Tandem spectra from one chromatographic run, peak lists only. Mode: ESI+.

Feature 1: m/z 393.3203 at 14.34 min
375.2957 (I=100), 357.3386 (I=10), 347.3577 (I=8), 343.3319 (I=43), 341.3156 (I=8), 337.2387 (I=7), 335.2790 (I=6), 333.1468 (I=12), 327.2649 (I=17), 323.2242 (I=7), 305.2316 (I=6), 269.2673 (I=6), 247.2465 (I=6), 233.2671 (I=9), 219.2020 (I=7), 205.2571 (I=7), 151.1251 (I=10), 149.1251 (I=10), 136.9929 (I=7), 123.0836 (I=15), 109.1065 (I=14), 95.0813 (I=11).

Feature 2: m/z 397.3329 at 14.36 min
379.2402 (I=100), 347.4271 (I=13), 337.2816 (I=9), 331.2754 (I=23), 315.3159 (I=24), 313.3299 (I=9), 285.1402 (I=9), 271.2332 (I=28), 267.0742 (I=13), 257.2589 (I=7), 251.2158 (I=8), 237.1633 (I=11), 203.1131 (I=9), 199.1550 (I=9), 185.1434 (I=10), 155.0534 (I=31), 151.1016 (I=10), 125.1128 (I=9), 123.1469 (I=10), 112.9693 (I=12), 109.0679 (I=12), 97.0856 (I=11).

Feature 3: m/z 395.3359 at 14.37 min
395.3319 (I=10), 377.2990 (I=100), 376.4168 (I=8), 359.3622 (I=16), 345.2804 (I=41), 335.2627 (I=11), 329.1888 (I=33), 313.2244 (I=9), 271.1443 (I=8), 262.9546 (I=9), 235.2216 (I=13), 233.2632 (I=14), 207.1158 (I=10), 193.2159 (I=13), 191.1027 (I=9), 185.1685 (I=11), 179.1540 (I=10), 165.1978 (I=13), 151.1039 (I=19), 137.1576 (I=15), 123.0886 (I=27), 109.0912 (I=25).

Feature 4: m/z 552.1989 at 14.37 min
535.4099 (I=17), 534.4306 (I=86), 533.4657 (I=68), 517.4128 (I=7), 516.5557 (I=8), 515.5513 (I=7), 507.5039 (I=16), 506.5534 (I=8), 505.7992 (I=7), 496.2856 (I=9), 495.4058 (I=6), 494.4083 (I=10), 492.3124 (I=8), 491.3878 (I=11), 489.4646 (I=8), 452.4068 (I=9), 445.1197 (I=48), 385.3193 (I=8), 371.0632 (I=100), 355.2191 (I=10), 269.2866 (I=11), 221.0700 (I=8).

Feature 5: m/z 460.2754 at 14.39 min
460.2699 (I=5), 364.3592 (I=100), 362.3436 (I=5), 100.1125 (I=11).

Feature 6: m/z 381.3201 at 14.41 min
364.3023 (I=6), 363.3382 (I=100), 362.7118 (I=7), 345.3178 (I=15), 335.2449 (I=7), 331.3472 (I=24), 325.3744 (I=4), 321.3621 (I=7), 317.3838 (I=4), 315.2662 (I=14), 313.1307 (I=6), 299.2552 (I=6), 298.2991 (I=10), 267.2129 (I=5), 249.2272 (I=5), 235.2013 (I=6), 221.1949 (I=5), 193.2153 (I=6), 165.2034 (I=5), 151.1886 (I=6), 149.0083 (I=6), 123.0969 (I=7).

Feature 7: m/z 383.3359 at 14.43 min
365.2811 (I=100), 347.2896 (I=7), 333.3572 (I=24), 331.3212 (I=8), 327.1667 (I=7), 323.2472 (I=6), 317.2392 (I=20), 273.1939 (I=8), 263.2554 (I=7), 259.1484 (I=8), 245.1960 (I=6), 235.2428 (I=5), 199.1396 (I=7), 185.0309 (I=7), 171.0362 (I=5), 139.1591 (I=6), 137.0571 (I=5), 125.1492 (I=9), 123.1121 (I=6), 111.1471 (I=15), 109.0937 (I=12), 97.1246 (I=12).

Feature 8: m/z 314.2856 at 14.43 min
314.2856 (I=100), 268.2648 (I=1).

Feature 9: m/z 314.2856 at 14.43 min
297.2876 (I=52), 296.2700 (I=100), 283.2296 (I=6), 282.3117 (I=7), 280.1623 (I=6), 278.1762 (I=7), 272.2470 (I=7), 271.0928 (I=6), 269.2211 (I=25), 268.2241 (I=32), 258.2884 (I=6), 257.2608 (I=12), 256.2547 (I=10), 255.2265 (I=4), 254.2372 (I=20), 243.2904 (I=6), 240.2533 (I=13), 237.1326 (I=6), 226.2868 (I=8), 225.1490 (I=6), 218.1764 (I=7), 173.1135 (I=6).

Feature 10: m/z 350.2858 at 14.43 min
350.2857 (I=100), 218.1585 (I=1), 171.1207 (I=7), 143.0893 (I=1).

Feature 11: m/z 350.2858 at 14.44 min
333.2027 (I=18), 332.2130 (I=79), 322.3721 (I=5), 320.2636 (I=6), 307.2057 (I=6), 304.2655 (I=11), 294.2376 (I=9), 293.2810 (I=5), 292.2294 (I=6), 290.1611 (I=19), 278.3089 (I=5), 276.2426 (I=6), 254.2164 (I=6), 252.3178 (I=6), 237.1569 (I=6), 218.0699 (I=88), 178.1281 (I=7), 171.0593 (I=100), 159.1169 (I=6), 144.1095 (I=6), 143.0700 (I=16), 123.0318 (I=7).

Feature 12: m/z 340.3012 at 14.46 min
323.3007 (I=49), 322.3062 (I=100), 298.2393 (I=8), 294.3184 (I=14), 284.2979 (I=14), 282.2993 (I=14), 280.2317 (I=17), 266.2347 (I=19), 265.2613 (I=17), 255.3079 (I=6), 241.2334 (I=10), 233.2476 (I=5), 227.1337 (I=7), 215.2148 (I=6), 209.1519 (I=7), 195.1950 (I=10), 179.1658 (I=6), 138.1489 (I=5), 135.0740 (I=10), 124.1336 (I=8), 95.1124 (I=5), 93.0658 (I=6).

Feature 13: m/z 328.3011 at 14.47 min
328.3010 (I=100), 328.2441 (I=1), 328.2083 (I=11), 328.1782 (I=1), 328.1154 (I=1), 328.0830 (I=1), 327.3847 (I=1), 327.3482 (I=3), 327.2896 (I=27).

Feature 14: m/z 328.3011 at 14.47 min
310.2155 (I=100), 296.3061 (I=12), 295.2765 (I=10), 294.2490 (I=12), 292.0963 (I=10), 286.2227 (I=11), 283.0410 (I=21), 271.0645 (I=18), 270.1777 (I=13), 268.2109 (I=21), 265.2117 (I=9), 258.2542 (I=12), 255.1559 (I=8), 251.0813 (I=14), 246.2334 (I=9), 244.2635 (I=8), 229.0600 (I=17), 228.1336 (I=13), 216.2594 (I=13), 183.1200 (I=9), 123.1274 (I=9), 111.9805 (I=8).

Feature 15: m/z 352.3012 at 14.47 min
352.3017 (I=100), 284.2971 (I=1), 270.2800 (I=1).

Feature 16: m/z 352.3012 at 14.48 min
335.3085 (I=13), 334.2887 (I=100), 333.3719 (I=13), 318.2549 (I=6), 316.2331 (I=6), 307.3743 (I=7), 296.3155 (I=5), 295.1127 (I=6), 294.1611 (I=5), 292.1801 (I=21), 282.2501 (I=7), 270.2788 (I=14), 225.1357 (I=5), 222.1450 (I=22), 214.1943 (I=6), 178.1464 (I=8), 171.1341 (I=9), 138.0696 (I=7), 137.0965 (I=8), 123.1519 (I=8), 121.1423 (I=6), 111.1501 (I=6).

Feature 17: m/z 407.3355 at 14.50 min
392.2285 (I=47), 391.3177 (I=10), 390.3199 (I=9), 389.3221 (I=100), 388.3050 (I=15), 371.2811 (I=8), 365.2522 (I=7), 357.3822 (I=46), 349.2286 (I=11), 347.3096 (I=13), 337.2318 (I=7), 302.2072 (I=13), 191.2156 (I=8), 179.1737 (I=7), 177.1262 (I=10), 165.0677 (I=9), 163.1095 (I=11), 151.0749 (I=8), 149.1175 (I=9), 137.1825 (I=8), 123.1597 (I=13), 109.0811 (I=12).

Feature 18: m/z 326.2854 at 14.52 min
326.3788 (I=4), 326.3428 (I=40), 326.2859 (I=100), 326.1931 (I=5), 326.1024 (I=1), 325.2733 (I=8).

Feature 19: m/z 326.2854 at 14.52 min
309.2484 (I=19), 308.1390 (I=100), 298.3516 (I=5), 296.2330 (I=5), 290.3424 (I=5), 284.2954 (I=10), 280.1536 (I=5), 268.1720 (I=6), 266.2077 (I=22), 263.1726 (I=3), 251.1982 (I=3), 249.1131 (I=4), 241.2626 (I=11), 238.1298 (I=5), 208.1458 (I=6), 199.1784 (I=5), 194.1206 (I=4), 191.1800 (I=4), 187.1920 (I=4), 152.1688 (I=5), 137.1371 (I=4), 111.0776 (I=5).

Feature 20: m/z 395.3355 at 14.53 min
377.2491 (I=100), 359.3257 (I=16), 349.3199 (I=10), 345.3670 (I=44), 335.1753 (I=13), 329.2266 (I=40), 327.2917 (I=12), 261.2919 (I=12), 249.2487 (I=11), 233.2961 (I=9), 221.2499 (I=11), 219.1049 (I=12), 197.1623 (I=10), 191.2268 (I=12), 179.1951 (I=13), 165.1837 (I=21), 151.1351 (I=18), 137.0829 (I=20), 125.1403 (I=10), 123.0947 (I=25), 109.1227 (I=23), 95.0743 (I=17).

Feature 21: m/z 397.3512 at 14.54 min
380.3466 (I=8), 379.2252 (I=100), 361.3022 (I=9), 351.1656 (I=7), 347.3622 (I=19), 337.2279 (I=9), 331.2412 (I=19), 315.3213 (I=15), 271.2243 (I=24), 263.1952 (I=7), 251.1742 (I=9), 237.0845 (I=8), 213.1888 (I=6), 199.1131 (I=9), 185.0924 (I=9), 165.0945 (I=6), 151.1885 (I=7), 137.0074 (I=7), 125.0430 (I=8), 111.0639 (I=14), 109.1315 (I=9), 101.1324 (I=6).

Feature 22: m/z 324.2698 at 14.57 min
324.2700 (I=100), 306.1734 (I=1), 242.2488 (I=1).

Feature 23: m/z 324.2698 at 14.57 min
307.1954 (I=12), 306.2244 (I=100), 296.3613 (I=7), 289.1810 (I=7), 288.1509 (I=15), 282.2309 (I=5), 279.1144 (I=6), 278.0903 (I=10), 268.2502 (I=5), 267.2735 (I=11), 266.2717 (I=5), 264.2004 (I=18), 242.2744 (I=15), 236.1824 (I=7), 234.1030 (I=4), 225.1520 (I=4), 218.0979 (I=6), 196.0860 (I=5), 180.1460 (I=6), 177.2086 (I=5), 138.1513 (I=6), 122.9826 (I=6).

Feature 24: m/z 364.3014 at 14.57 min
364.3011 (I=100), 282.2803 (I=1), 100.1125 (I=1).

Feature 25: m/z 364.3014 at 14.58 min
347.1842 (I=30), 346.2460 (I=100), 345.2628 (I=32), 328.3247 (I=14), 322.3374 (I=12), 308.2174 (I=14), 307.2390 (I=16), 305.2090 (I=11), 304.1853 (I=24), 301.2069 (I=11), 293.1882 (I=9), 282.3336 (I=30), 266.2773 (I=10), 265.3022 (I=27), 254.2527 (I=9), 247.2313 (I=17), 224.1902 (I=11), 210.1968 (I=9), 209.2191 (I=10), 137.1219 (I=13), 135.0126 (I=11), 123.1625 (I=13).

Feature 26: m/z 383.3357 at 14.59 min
366.2307 (I=6), 365.2714 (I=100), 347.3460 (I=6), 333.3725 (I=13), 331.2922 (I=7), 327.2340 (I=5), 323.2859 (I=10), 317.2432 (I=23), 301.2245 (I=8), 273.2422 (I=7), 271.1237 (I=7), 263.2537 (I=5), 259.2193 (I=7), 251.1693 (I=6), 237.1552 (I=6), 231.1040 (I=6), 137.0320 (I=8), 125.1354 (I=10), 123.1437 (I=10), 101.0149 (I=6), 97.0803 (I=9), 95.0766 (I=10).

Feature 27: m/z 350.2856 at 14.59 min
350.2857 (I=100), 218.1581 (I=1), 171.1208 (I=7), 143.0892 (I=1), 133.1052 (I=1), 115.0942 (I=1).

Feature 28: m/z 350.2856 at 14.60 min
333.2935 (I=20), 332.3286 (I=65), 331.3993 (I=10), 318.1771 (I=6), 315.2869 (I=5), 308.2950 (I=11), 307.2614 (I=5), 294.2833 (I=7), 293.2317 (I=11), 292.1782 (I=8), 291.1969 (I=13), 290.2391 (I=16), 272.1592 (I=5), 262.2415 (I=6), 254.2911 (I=5), 251.1316 (I=6), 223.2027 (I=7), 220.1561 (I=5), 218.0912 (I=90), 171.0645 (I=100), 144.1721 (I=6), 115.1529 (I=6).

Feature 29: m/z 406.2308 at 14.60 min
391.2074 (I=100), 328.1825 (I=3), 327.1761 (I=2), 313.1602 (I=4), 301.1600 (I=15), 223.1130 (I=3).

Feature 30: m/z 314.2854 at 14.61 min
297.1887 (I=48), 296.1565 (I=100), 280.2662 (I=8), 278.2027 (I=14), 272.2605 (I=9), 270.2427 (I=6), 269.2901 (I=26), 268.2421 (I=59), 258.2178 (I=7), 257.2973 (I=8), 256.1724 (I=12), 255.0585 (I=9), 254.1336 (I=7), 240.2762 (I=7), 237.1596 (I=9), 236.1649 (I=9), 198.1490 (I=9), 195.1651 (I=6), 182.0753 (I=8), 174.1429 (I=6), 123.1639 (I=6), 108.9556 (I=8).

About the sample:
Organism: Homo sapiens
Acquired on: LTQ Orbitrap Velos
Study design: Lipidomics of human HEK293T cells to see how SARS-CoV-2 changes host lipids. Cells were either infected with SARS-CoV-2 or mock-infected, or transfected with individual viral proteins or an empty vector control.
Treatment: SARS-CoV-2 infection (USA-WA1/2020)
Material: cells
Time: 24 h
Strain: HEK293T-ACE2
Title: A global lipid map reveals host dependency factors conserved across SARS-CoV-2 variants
